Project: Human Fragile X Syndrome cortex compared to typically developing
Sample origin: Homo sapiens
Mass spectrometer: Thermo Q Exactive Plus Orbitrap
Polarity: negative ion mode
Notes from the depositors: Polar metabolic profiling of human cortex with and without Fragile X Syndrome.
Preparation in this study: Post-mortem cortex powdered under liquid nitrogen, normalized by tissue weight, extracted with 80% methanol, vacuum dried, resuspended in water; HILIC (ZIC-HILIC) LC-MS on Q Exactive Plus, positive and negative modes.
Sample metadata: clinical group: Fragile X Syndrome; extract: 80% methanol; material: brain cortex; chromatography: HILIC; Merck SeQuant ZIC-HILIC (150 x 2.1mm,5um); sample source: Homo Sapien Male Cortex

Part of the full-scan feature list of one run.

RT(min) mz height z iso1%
1.86 406.148 2.0e5 1 18
1.86 249.113 1.0e5 - -
1.86 410.239 7.5e4 1 27
1.86 437.290 3.5e4 - -
1.88 120.056 1.4e5 - -
1.88 315.175 7.2e4 - -
1.88 108.019 6.2e4 - -
1.88 816.958 5.1e4 - -
1.88 164.115 4.4e4 - -
1.88 165.018 3.9e4 - -
1.88 393.229 4.0e4 - -
1.90 202.090 1.5e5 - -
1.90 353.233 8.9e4 1 24
1.90 155.107 8.4e4 - -
1.90 201.113 5.7e4 - -
1.90 149.008 4.4e4 - -
1.90 221.081 4.1e4 - -
1.90 137.060 3.5e4 - -
1.91 258.117 8.1e4 - -
1.91 329.234 5.9e4 - -
1.91 259.112 5.1e4 - -
1.93 960.530 6.9e4 - -
1.93 227.129 5.4e4 - -
1.93 138.019 4.4e4 - -
1.93 528.294 3.3e4 - -
1.95 141.091 1.3e5 - -
1.95 289.075 8.5e4 1 17
1.95 967.036 8.1e4 2 59
1.95 811.916 3.7e4 - -
1.95 113.060 3.6e4 - -
1.95 127.112 3.6e4 - -
1.95 224.061 3.3e4 - -
1.96 301.159 7.9e4 - -
1.96 337.123 4.8e4 - -
1.96 629.330 3.7e4 - -
1.96 343.132 3.1e4 - -
1.98 185.117 7.9e4 - -
1.98 374.175 7.8e4 - -
1.98 366.134 6.0e4 - -
1.98 213.078 5.1e4 - -
1.98 125.096 4.4e4 - -
1.98 136.996 3.7e4 - -
1.98 816.456 3.5e4 - -
1.98 369.228 1.1e5 - -
1.98 682.259 4.4e4 - -
1.98 615.315 3.8e4 1 45
1.98 255.032 3.4e4 - -
2.00 251.083 1.1e5 - -
2.00 340.626 4.3e4 - -
2.00 238.108 3.8e4 - -
2.00 263.628 3.0e4 - -
2.00 329.176 2.9e4 - -
2.01 559.297 1.5e5 1 28
2.01 246.080 8.0e4 - -
2.01 348.149 7.2e4 - -
2.01 328.224 5.2e4 - -
2.01 603.324 4.5e4 - -
2.01 346.106 3.6e4 - -
2.01 321.002 3.0e4 - -
2.01 358.169 3.0e4 - -
2.02 171.102 3.3e5 - -
2.02 79.818 3.2e5 - -
2.02 78.780 2.2e5 - -
2.02 107.049 1.3e5 - -
2.02 726.365 1.0e5 - -
2.02 319.005 8.8e4 - -
2.02 842.732 8.6e4 - -
2.02 360.160 5.8e4 - -
2.02 225.007 5.2e4 - -
2.02 501.666 4.7e4 - -
2.02 333.207 4.7e4 - -
2.02 331.192 4.6e4 - -
2.02 400.180 3.8e4 - -
2.02 315.023 3.6e4 - -
2.02 225.124 3.6e4 - -
2.03 625.039 3.5e5 2 52
2.03 624.788 3.0e5 2 102
2.03 321.095 2.3e5 - -
2.03 550.285 1.7e5 3 92
2.03 699.005 1.5e5 3 108
2.03 580.245 7.8e4 - -
2.03 340.224 6.0e4 - -
2.03 649.340 4.9e4 - -
2.03 330.138 3.8e4 - -
2.03 667.274 3.6e4 - -
2.03 364.188 3.5e4 - -
2.03 683.267 3.2e4 - -
2.03 632.249 3.0e4 - -
2.05 558.009 3.3e5 2 56
2.05 723.695 3.3e5 3 104
2.05 819.720 3.2e5 - -
2.05 261.128 3.1e5 1 9
2.05 159.102 2.7e5 - -
2.05 745.052 2.7e5 3 129
2.05 718.093 2.6e5 - -
2.05 78.743 2.6e5 - -
2.05 78.705 2.5e5 - -
2.05 263.140 2.5e5 1 10
2.05 485.237 2.4e5 2 40
2.05 820.054 2.3e5 - -
